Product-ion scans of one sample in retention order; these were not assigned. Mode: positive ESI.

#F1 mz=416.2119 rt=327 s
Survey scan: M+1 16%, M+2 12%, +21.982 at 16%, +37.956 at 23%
136.0507 351
154.0634 999
223.1218 49
249.9961 41

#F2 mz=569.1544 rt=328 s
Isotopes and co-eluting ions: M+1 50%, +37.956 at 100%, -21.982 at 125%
63.0767 87
136.0523 87
154.0617 173
170.0400 87
176.0500 272
203.2037 87
214.9543 87
267.1048 87
307.0091 999
307.1199 578
322.9862 132
346.0208 132
381.4219 87
384.9432 87
394.7437 87
438.0791 132
450.0880 87
509.1031 87

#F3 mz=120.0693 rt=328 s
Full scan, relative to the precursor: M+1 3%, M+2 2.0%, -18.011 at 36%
56.0513 999
57.0352 142
74.0617 184

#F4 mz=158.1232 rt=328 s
56.0513 999
57.0362 65
58.0661 319
70.0678 49
71.0512 49
72.0819 49
74.0605 287
84.0830 647
85.0925 194
98.0987 69
116.0726 117
158.1245 742

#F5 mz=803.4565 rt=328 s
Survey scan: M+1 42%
59.9651 51
90.0567 51
132.0803 999
158.1245 51
170.0381 51
180.0139 51
195.9867 51
436.2659 51
452.8649 51
470.2431 51
487.0735 51
541.2509 51
672.3878 77
803.4597 327

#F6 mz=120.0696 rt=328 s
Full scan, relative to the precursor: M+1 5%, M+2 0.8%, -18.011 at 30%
56.0513 999
57.0352 143
74.0617 174

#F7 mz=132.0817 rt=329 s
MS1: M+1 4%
43.0304 240
44.0505 999
90.0567 54

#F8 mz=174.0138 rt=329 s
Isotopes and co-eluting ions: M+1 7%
42.0369 60
43.0313 119
44.0505 999
58.0543 89
68.0544 89
70.0655 468
71.0701 769
71.9531 89
72.0569 89
72.9592 60
86.0623 89
87.0586 149
90.0594 461
98.9789 167
101.0167 60
114.0586 60
132.0835 60

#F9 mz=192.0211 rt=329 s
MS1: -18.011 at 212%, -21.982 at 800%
56.0292 47
72.9640 95
84.0830 999
84.8787 47
88.9174 47
91.0571 47
100.0796 95
104.0592 47
109.9065 47
113.9865 47
119.0577 47
127.0859 95
137.9968 41
139.0819 41
139.8354 41
140.1629 41
147.1051 47
163.0737 47

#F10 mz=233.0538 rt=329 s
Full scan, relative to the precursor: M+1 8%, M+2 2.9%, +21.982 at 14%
49.0599 97
56.9683 97
65.9653 97
67.9802 194
69.9984 194
72.9616 389
84.0856 194
113.9925 999
119.9072 97
128.0606 97
131.9979 194
136.1818 97
141.1163 194
148.1091 83
174.0640 97
187.0543 97
189.0277 194
209.7952 97

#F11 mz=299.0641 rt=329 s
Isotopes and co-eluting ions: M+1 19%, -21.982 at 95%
153.9831 999
192.9958 132
211.0101 236

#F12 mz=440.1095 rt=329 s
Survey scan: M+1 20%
120.0057 54
153.9814 54
164.0353 210
180.0158 40
203.9596 40
211.0081 94
219.9944 94
232.9942 273
251.0058 176
255.0453 40
277.0186 999
308.0243 233
321.0492 457
352.0516 178
396.0905 179

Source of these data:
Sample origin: Homo sapiens
Acquired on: ABI Sciex 6600 TripleTOF
Study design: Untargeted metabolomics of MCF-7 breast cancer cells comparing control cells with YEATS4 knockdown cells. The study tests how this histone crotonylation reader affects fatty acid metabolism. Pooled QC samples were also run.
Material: breast cancer cells
Genotype: YEATS5 knockdown
Strain: MCF-7
Sample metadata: sample source: MCF-7 cell
Data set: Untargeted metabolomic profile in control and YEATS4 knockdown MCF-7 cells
